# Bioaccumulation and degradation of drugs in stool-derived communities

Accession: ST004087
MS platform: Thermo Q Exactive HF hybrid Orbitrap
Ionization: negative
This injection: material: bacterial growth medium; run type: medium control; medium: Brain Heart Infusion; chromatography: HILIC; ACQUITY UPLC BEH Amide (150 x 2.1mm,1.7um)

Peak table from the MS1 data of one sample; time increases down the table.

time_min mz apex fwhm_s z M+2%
2.86 331.026 9.2e4 4 - -
2.87 215.033 4.4e5 3 - -
2.87 171.006 3.3e5 3 - -
2.87 216.099 1.4e5 2 - -
2.88 299.919 5.6e5 11 1 -
2.88 294.976 3.2e5 5 - -
2.88 439.107 2.1e5 2 1 -
2.88 231.937 1.4e5 4 - -
2.88 325.114 1.3e5 2 - -
2.88 361.089 1.2e5 2 - -
2.88 280.029 9.8e4 5 - -
2.88 134.864 9.2e4 6 - -
2.88 207.014 6.1e5 5 1 -
2.88 317.055 1.3e5 2 - -
2.88 248.922 1.3e5 5 - -
2.88 201.124 1.2e5 2 - -
2.88 231.998 1.1e5 15 - -
2.88 228.997 1.1e5 2 - -
2.88 258.916 9.6e4 4 - -
2.89 192.051 5.3e5 3 1 -
2.89 259.013 4.3e5 2 - -
2.89 281.027 3.4e5 3 - -
2.89 229.083 3.3e5 3 - -
2.89 114.055 9.8e4 2 - -
2.90 307.029 4.9e5 3 - -
2.90 389.094 2.9e5 3 1 -
2.90 261.023 2.5e5 3 - -
2.90 396.115 2.2e5 3 - -
2.90 178.072 1.7e5 3 - -
2.90 222.044 1.3e5 2 - -
2.90 292.961 1.2e5 3 - -
2.90 247.069 1.2e5 2 - -
2.90 419.095 1.0e5 2 - -
2.90 235.057 9.5e4 3 - -
2.90 270.121 4.7e5 3 1 -
2.90 376.119 2.3e5 2 - -
2.90 268.086 1.5e5 3 - -
2.90 171.910 1.2e5 6 - -
2.90 549.168 1.1e5 3 - -
2.90 250.093 1.1e5 2 - -
2.90 103.003 9.4e4 17 - -
2.91 116.928 1.4e6 4 - -
2.91 68.995 1.2e6 8 - -
2.91 132.029 7.6e5 2 - -
2.91 233.150 5.9e5 2 - -
2.91 203.067 3.2e5 2 - -
2.91 259.094 2.4e5 3 - -
2.91 185.056 2.2e5 2 - -
2.91 257.126 2.2e5 2 - -
2.91 189.051 2.0e5 2 - -
2.91 276.109 1.3e5 3 - -
2.91 223.109 1.0e5 2 - -
2.91 112.980 9.9e4 7 - -
2.91 314.008 9.3e4 5 - -
2.92 300.040 9.9e5 3 1 4
2.92 229.012 5.5e5 2 - -
2.92 78.958 4.5e5 1 - -
2.92 285.122 1.2e5 2 - -
2.92 398.017 9.5e4 2 - -
2.92 236.077 4.8e5 2 - -
2.92 217.976 4.5e5 3 - -
2.92 275.008 3.8e5 2 - -
2.92 272.992 3.7e5 2 - -
2.92 357.071 1.9e5 2 - -
2.92 291.013 1.7e5 2 - -
2.92 339.033 1.6e5 3 - -
2.92 204.015 1.6e5 2 - -
2.92 267.011 1.1e5 3 - -
2.92 262.105 1.0e5 2 - -
2.92 233.007 9.9e4 2 - -
2.93 210.962 1.2e6 2 - -
2.93 314.906 1.0e6 3 - -
2.93 412.883 9.8e5 3 - -
2.93 216.928 8.2e5 7 - -
2.93 267.072 8.1e5 3 1 -
2.93 293.028 7.6e5 3 1 -
2.93 444.820 4.6e5 2 - -
2.93 365.049 3.9e5 2 - -
2.93 334.055 3.7e5 2 - -
2.93 289.033 3.4e5 3 - -
2.93 253.050 3.3e5 2 - -
2.93 237.898 2.9e5 2 - -
2.93 277.033 2.5e5 2 - -
2.93 116.982 2.3e5 3 - -
2.93 294.871 2.1e5 2 - -
2.93 346.843 2.0e5 2 - -
2.93 197.895 1.7e5 2 - -
2.93 178.884 1.5e5 3 - -
2.93 286.105 1.5e5 3 - -
2.93 564.779 1.3e5 1 - -
2.93 542.797 1.3e5 2 - -
2.93 384.082 1.2e5 3 - -
2.93 532.842 1.1e5 2 - -
2.93 159.965 1.1e5 2 - -
2.93 336.888 1.1e5 8 - -
2.93 439.086 1.1e5 4 - -
2.93 164.986 1.0e5 2 - -
2.93 434.865 9.7e4 3 - -
2.94 78.958 1.4e6 3 - -
2.94 147.040 5.9e5 2 - -
